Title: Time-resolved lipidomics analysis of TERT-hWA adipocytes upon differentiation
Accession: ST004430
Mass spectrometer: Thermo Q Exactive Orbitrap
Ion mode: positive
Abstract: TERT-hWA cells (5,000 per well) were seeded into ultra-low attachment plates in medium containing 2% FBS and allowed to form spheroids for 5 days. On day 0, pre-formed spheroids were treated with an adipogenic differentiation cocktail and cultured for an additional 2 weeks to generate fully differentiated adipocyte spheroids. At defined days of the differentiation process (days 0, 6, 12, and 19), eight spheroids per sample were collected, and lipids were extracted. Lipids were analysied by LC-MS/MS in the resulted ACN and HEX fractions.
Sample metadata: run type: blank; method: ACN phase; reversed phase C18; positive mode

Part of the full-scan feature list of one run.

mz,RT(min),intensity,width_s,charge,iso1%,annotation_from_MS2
300.2020,0.77,1.3e7,8,1,13,C12H26O7 [M+NH4]+
344.2282,0.77,8.4e6,8,1,14,C14H30O8 [M+NH4]+
256.1758,0.77,7.9e6,8,1,11,C10H22O6 [M+NH4]+
261.1121,0.77,5.5e6,8,-,-,
388.2545,0.77,4.8e6,11,-,-,
283.1755,0.77,4.6e6,8,1,13,
432.2810,0.77,3.0e6,11,1,20,
300.1833,0.77,2.2e6,8,-,-,
476.3072,0.77,2.2e6,8,-,-,
520.3335,0.77,1.5e6,8,-,-,C22H46O12 [M+NH4]+
344.2102,0.77,1.3e6,8,-,-,
564.3599,0.77,1.0e6,8,-,-,C24H50O13 [M+NH4]+
314.1813,0.77,1.0e6,8,-,-,
388.2358,0.77,7.9e5,11,-,-,
402.2339,0.77,7.4e5,8,1,21,
327.2017,0.77,6.4e5,8,-,-,
294.9394,0.77,5.9e5,19,-,-,
446.2606,0.77,5.7e5,8,-,-,
301.1413,0.77,3.6e5,13,1,24,
312.1346,0.77,3.3e5,8,-,-,
460.2758,0.77,3.2e5,8,-,-,
335.1257,0.77,2.9e5,16,1,19,
457.2780,0.77,2.1e5,11,-,-,
379.2478,0.77,2.0e5,24,-,-,
383.2046,0.77,2.0e5,21,-,-,
760.8223,0.77,1.8e5,13,-,-,
410.8568,0.77,1.5e5,16,-,-,
478.8445,0.77,1.4e5,13,-,-,
318.1527,0.81,1.1e7,8,1,13,
264.1446,0.81,5.1e6,8,1,12,C11H22NO6+
272.1109,0.81,4.9e6,8,1,10,
284.1709,0.81,3.3e6,11,-,-,
328.1970,0.81,3.2e6,11,-,-,C13H30NO8+
314.2177,0.81,3.1e6,8,-,-,
267.1444,0.81,2.4e6,8,-,-,C11H23O7+
270.1915,0.81,2.3e6,8,-,-,
358.2438,0.81,1.9e6,8,-,-,
284.2071,0.81,1.6e6,13,1,14,
402.2704,0.81,1.2e6,8,-,-,
268.1759,0.81,1.2e6,8,-,-,
362.1595,0.81,1.2e6,8,-,-,
298.1864,0.81,1.1e6,13,-,-,C12H28NO7+
275.1469,0.81,1.0e6,8,-,-,
430.9146,0.81,8.6e5,13,-,-,
362.9267,0.81,8.4e5,13,1,8,
284.1875,0.81,8.4e5,11,-,-,
372.2232,0.81,7.8e5,11,-,-,
328.2333,0.81,7.8e5,13,1,16,
386.2390,0.81,7.0e5,13,-,-,C16H36NO9+
254.1602,0.81,6.8e5,11,-,-,
328.2131,0.81,6.6e5,11,-,-,
446.2968,0.81,6.4e5,8,-,-,
342.2489,0.81,6.4e5,8,-,-,
498.9022,0.81,5.5e5,13,-,-,
416.2496,0.81,4.8e5,11,-,-,
566.8896,0.81,4.3e5,16,-,-,
420.8856,0.81,4.1e5,16,-,-,
490.3228,0.81,3.6e5,11,-,-,
372.2596,0.81,3.5e5,13,-,-,
488.8732,0.81,3.5e5,13,-,-,
430.2656,0.81,3.5e5,11,-,-,
634.8766,0.81,3.0e5,13,-,-,
702.8645,0.81,3.0e5,13,-,-,
556.8608,0.81,2.9e5,13,-,-,
624.8483,0.81,2.6e5,16,-,-,
453.3441,0.81,2.4e5,8,-,-,
298.2031,0.81,2.3e5,19,-,-,
416.2862,0.81,2.3e5,13,-,-,
692.8350,0.81,2.1e5,13,-,-,
770.8513,0.81,1.9e5,16,-,-,
474.2920,0.81,1.9e5,11,-,-,
283.1913,0.81,1.8e5,11,-,-,
460.3122,0.81,1.6e5,11,-,-,
309.2038,0.81,1.6e5,24,-,-,
354.8947,0.81,1.4e5,16,-,-,
251.1859,0.86,3.4e6,8,1,13,C12H27O5+
273.1676,0.86,2.0e6,10,-,-,
341.2286,0.86,1.9e6,10,1,22,
257.2228,0.86,1.6e6,10,-,-,
267.1567,0.86,1.5e6,10,-,-,
312.2021,0.86,1.1e6,10,-,-,C13H30NO7+
342.2128,0.86,9.6e5,10,-,-,
309.2276,0.86,7.4e5,8,-,-,C15H33O6+
254.1966,0.86,7.1e5,8,-,-,
356.2284,0.86,6.0e5,10,-,-,
285.1677,0.86,5.9e5,8,-,-,
312.2385,0.86,5.3e5,8,-,-,
282.1919,0.86,4.6e5,10,-,-,
290.2331,0.86,4.2e5,19,-,-,
326.2541,0.86,4.0e5,8,-,-,
283.1520,0.86,3.5e5,13,-,-,
257.1364,0.86,2.8e5,10,-,-,
326.2177,0.86,2.7e5,10,-,-,
296.2071,0.86,2.7e5,16,-,-,
260.1861,0.86,2.5e5,10,-,-,
400.2548,0.86,2.4e5,10,-,-,
252.1811,0.86,2.2e5,13,-,-,
306.2285,0.86,2.1e5,10,-,-,
288.2175,0.86,2.1e5,21,-,-,
262.1654,0.86,2.0e5,16,-,-,
259.1521,0.86,1.5e5,13,-,-,
280.2125,0.86,1.5e5,24,-,-,
252.2174,0.90,3.4e6,10,-,-,
268.2123,0.90,1.6e6,10,-,-,
282.2045,0.90,1.3e6,8,-,-,
322.1865,0.90,1.1e6,10,-,-,
299.1106,0.90,1.0e6,10,-,-,
296.2436,0.90,8.9e5,10,-,-,
277.1287,0.90,7.3e5,10,-,-,C12H21O7+
292.2123,0.90,4.9e5,10,-,-,
384.2962,0.90,4.8e5,8,-,-,
269.1365,0.90,4.7e5,16,-,-,
300.1422,0.90,3.6e5,13,-,-,
264.1810,0.90,3.1e5,10,-,-,
293.1964,0.90,2.6e5,16,-,-,
288.9224,0.90,2.5e5,10,-,-,
294.1552,0.90,2.4e5,16,-,-,
310.2229,0.90,2.2e5,16,-,-,
278.1603,0.90,1.9e5,13,-,-,
302.1592,0.90,1.7e5,8,-,-,
492.8852,0.90,1.4e5,16,-,-,
323.2182,0.95,4.4e5,11,-,-,
299.2697,0.99,1.4e6,8,-,-,C17H35N2O2+
262.1290,0.99,9.7e5,11,-,-,
279.0938,0.99,9.3e5,11,1,21,
353.2287,0.99,8.6e5,8,-,-,
308.1709,0.99,3.0e5,13,-,-,
298.2381,0.99,2.0e5,11,-,-,
258.2068,0.99,2.0e5,18,-,-,
277.1782,0.99,1.8e5,8,-,-,
272.2225,0.99,1.7e5,27,-,-,
251.1632,0.99,1.6e5,13,-,-,
316.2487,0.99,1.5e5,32,-,-,
332.2435,0.99,1.5e5,16,-,-,
326.2329,0.99,1.4e5,13,-,-,
270.2069,0.99,1.4e5,13,-,-,
286.2381,0.99,1.4e5,29,-,-,
327.0085,1.03,2.9e6,11,1,10,
372.0665,1.03,1.3e6,11,-,-,
374.0635,1.03,1.3e6,11,-,-,
331.0025,1.03,8.9e5,11,-,-,
300.2172,1.03,8.1e5,11,1,16,
257.1289,1.03,7.3e5,11,-,-,C15H17N2O2+
272.2588,1.03,4.1e5,8,-,-,
376.0604,1.03,3.9e5,11,-,-,
272.1860,1.03,3.8e5,11,-,-,
255.1585,1.03,3.8e5,21,-,-,
340.2122,1.03,2.9e5,11,-,-,
311.1856,1.03,2.8e5,13,-,-,
300.2538,1.03,2.8e5,11,-,-,
332.2799,1.03,2.7e5,13,-,-,
271.1886,1.03,2.7e5,13,-,-,
266.2330,1.03,2.6e5,16,-,-,C13H32NO4+
384.3113,1.03,2.4e5,11,-,-,
432.2388,1.03,2.4e5,8,-,-,
295.1541,1.03,2.3e5,11,-,-,
360.0880,1.03,2.3e5,13,-,-,
330.2642,1.03,2.1e5,11,-,-,
251.0005,1.03,1.9e5,8,-,-,
358.2957,1.03,1.9e5,11,-,-,
321.2427,1.03,1.9e5,11,-,-,
288.2538,1.03,1.8e5,13,-,-,
360.3113,1.03,1.8e5,11,-,-,
302.2330,1.03,1.7e5,13,-,-,
277.1435,1.03,1.6e5,11,-,-,
286.2017,1.03,1.5e5,32,-,-,C15H28NO4+
304.3003,1.03,1.4e5,8,-,-,
318.1915,1.08,3.7e6,11,1,16,C15H28NO6+
301.1650,1.08,6.4e5,11,-,-,
323.1469,1.08,5.4e5,11,-,-,
346.2228,1.08,4.4e5,11,-,-,
332.1496,1.12,2.5e5,8,-,-,
360.1810,1.17,2.7e5,11,-,-,
260.1761,1.17,2.1e5,8,-,-,
342.2278,1.21,2.7e5,13,-,-,C18H32NO5+
328.1335,1.21,2.0e5,11,-,-,
269.1751,1.21,1.7e5,13,-,-,C15H25O4+
314.2328,1.21,1.5e5,32,-,-,
351.2492,1.21,1.4e5,8,-,-,
324.2749,1.25,1.8e5,19,-,-,C16H38NO5+
280.8381,1.25,1.7e5,96,-,-,
307.2482,1.25,1.6e5,13,-,-,
370.2593,1.25,1.6e5,16,1,24,
354.2853,1.34,6.3e6,11,1,18,C17H40NO6+
372.1364,1.34,5.8e5,13,1,22,
327.0784,1.34,4.7e5,11,1,16,
382.3167,1.34,4.4e5,8,-,-,
253.1802,1.34,3.8e5,11,-,-,C15H25O3+
325.2012,1.34,1.6e5,16,-,-,
356.2435,1.39,2.8e5,13,-,-,C19H34NO5+
323.2220,1.39,2.5e5,11,-,-,
368.2800,1.39,2.2e5,11,-,-,
320.2072,1.43,5.4e6,11,1,16,
348.2385,1.43,5.4e6,11,1,18,
325.1626,1.43,6.9e5,16,-,-,
370.2018,1.43,1.7e5,16,-,-,
304.3003,1.43,1.5e5,13,-,-,C21H38N+
294.2068,1.52,7.6e6,11,1,18,C17H28NO3+
322.2380,1.52,6.8e6,11,1,20,
277.1803,1.52,4.9e5,11,-,-,
